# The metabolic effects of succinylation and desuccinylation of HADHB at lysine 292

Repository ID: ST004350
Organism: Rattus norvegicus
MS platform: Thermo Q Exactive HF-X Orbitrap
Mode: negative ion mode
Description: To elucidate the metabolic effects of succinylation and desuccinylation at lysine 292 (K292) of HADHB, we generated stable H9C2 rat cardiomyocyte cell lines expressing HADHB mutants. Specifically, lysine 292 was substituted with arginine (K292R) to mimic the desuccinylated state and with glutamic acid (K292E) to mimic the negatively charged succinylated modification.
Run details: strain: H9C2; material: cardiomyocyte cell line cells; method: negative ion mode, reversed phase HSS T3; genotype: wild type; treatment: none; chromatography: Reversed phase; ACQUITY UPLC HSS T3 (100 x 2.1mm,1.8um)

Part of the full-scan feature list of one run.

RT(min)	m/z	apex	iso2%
0.10	89.0179	4.1e5	-
0.14	136.0509	6.0e5	-
0.35	83.0241	5.0e6	-
0.56	83.0240	4.2e6	-
0.58	201.0242	5.6e6	12
0.58	176.9803	8.6e5	-
0.60	171.0268	5.7e6	-
0.60	314.9787	2.1e6	-
0.60	143.9901	1.7e6	-
0.60	157.0112	1.5e6	-
0.60	283.0274	1.0e6	-
0.61	362.9803	3.6e6	-
0.61	478.9855	3.5e6	-
0.61	280.9778	3.0e6	-
0.61	444.9825	2.7e6	-
0.61	396.9813	1.7e6	-
0.61	253.0306	1.2e6	-
0.61	154.9947	9.7e5	-
0.63	526.9877	2.1e6	-
0.63	82.0023	9.6e5	-
0.64	838.0449	4.8e6	-
0.64	895.0160	3.6e6	-
0.64	373.0089	3.3e6	-
0.64	127.9953	2.8e6	-
0.64	879.5406	2.5e6	-
0.65	962.0451	4.7e6	-
0.65	291.0074	2.8e6	-
0.65	79.4484	2.6e6	-
0.65	455.0143	2.4e6	-
0.65	76.2547	2.4e6	-
0.65	977.0167	2.4e6	-
0.65	96.7552	2.3e6	-
0.65	88.5601	1.7e6	-
0.65	117.2555	1.5e6	-
0.66	145.0973	2.9e6	-
0.69	154.0612	2.0e6	-
0.71	448.7607	4.5e6	-
0.71	216.8805	3.9e6	-
0.71	532.6963	3.1e6	-
0.73	368.7530	5.8e6	-
0.73	427.7062	4.5e6	-
0.73	542.6315	4.2e6	-
0.73	573.6050	3.5e6	-
0.73	344.7785	3.5e6	-
0.73	523.6338	3.4e6	-
0.73	370.7495	3.4e6	-
0.73	455.6871	3.0e6	-
0.73	367.7521	2.9e6	-
0.73	456.6857	2.3e6	-
0.73	483.6684	2.3e6	-
0.73	820.4585	2.3e6	-
0.73	407.7143	1.9e6	-
0.73	566.6253	1.9e6	-
0.73	585.6165	1.5e6	-
0.74	426.7095	5.9e6	-
0.74	274.7922	5.3e6	-
0.74	404.7335	5.2e6	-
0.74	516.6047	4.7e6	-
0.74	493.6526	4.6e6	-
0.74	515.6458	4.5e6	-
0.74	404.6849	4.5e6	-
0.74	618.5494	4.4e6	-
0.74	399.7257	4.0e6	-
0.74	112.8950	3.9e6	-
0.74	390.7092	3.8e6	-
0.74	543.6252	3.6e6	-
0.74	498.6398	3.1e6	-
0.74	636.5206	3.1e6	-
0.74	551.6111	3.1e6	-
0.74	513.6489	3.0e6	-
0.74	678.5125	2.9e6	-
0.74	520.6431	2.9e6	-
0.74	553.6123	2.8e6	-
0.74	488.6656	2.7e6	-
0.74	718.5057	2.5e6	-
0.74	364.7798	2.4e6	-
0.74	456.6546	2.2e6	-
0.74	457.6830	2.1e6	-
0.74	370.7725	1.9e6	-
0.75	166.8595	5.9e6	-
0.75	440.6810	5.8e6	-
0.75	228.8123	5.6e6	-
0.75	574.5616	5.6e6	-
0.75	506.6234	5.4e6	-
0.75	792.4247	5.4e6	-
0.75	332.7496	5.4e6	-
0.75	514.6460	5.2e6	-
0.75	346.7284	4.9e6	-
0.75	602.5887	4.8e6	-
0.75	448.6690	4.8e6	-
0.75	520.5984	4.6e6	-
0.75	462.6442	4.4e6	-
0.75	556.5958	4.3e6	-
0.75	566.5819	4.3e6	-
0.75	810.3969	4.2e6	-
0.75	812.3934	4.1e6	-
0.75	286.8188	4.1e6	-
0.75	522.6383	3.9e6	-
0.75	168.0272	3.6e6	-
0.75	402.7364	3.6e6	-
